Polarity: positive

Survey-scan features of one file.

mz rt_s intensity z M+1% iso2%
169.981 312 1.3e1 - - -
171.992 312 1.1e1 - - -
209.152 313 2.9e1 - - -
778.272 313 1.1e1 - - -
182.967 313 9.9e0 - - -
401.163 314 2.3e1 - - -
247.979 314 1.5e1 - - -
207.055 314 6.1e0 - - -
891.192 315 2.5e1 - - -
100.507 315 1.5e1 - - -
611.177 315 7.1e0 - - -
127.960 315 4.3e0 - - -
114.972 316 1.2e1 - - -
115.968 317 1.5e1 - - -
633.084 317 3.2e1 - - -
830.184 317 2.2e1 - - -
1532.288 317 1.8e1 - - -
899.121 317 1.0e1 - - -
773.229 317 9.1e0 - - -
112.959 317 9.1e0 - - -
354.100 318 3.0e1 - - -
757.201 318 2.6e1 1 50 -
522.257 318 3.0e1 - - -
140.989 318 7.1e0 - - -
989.673 319 7.1e0 - - -
393.185 320 2.6e1 - - -
209.155 321 2.1e1 - - -
266.061 321 1.3e1 - - -
137.096 321 1.1e1 - - -
195.136 322 2.2e1 - - -
130.006 322 8.1e0 - - -
117.960 322 7.0e0 - - -
111.988 322 1.9e1 - - -
520.233 324 2.7e1 - - -
868.288 324 1.0e1 - - -
111.523 324 6.1e0 - - -
100.509 325 1.4e1 - - -
149.951 325 6.1e0 - - -
158.004 326 1.9e1 - - -
110.017 326 1.7e1 - - -
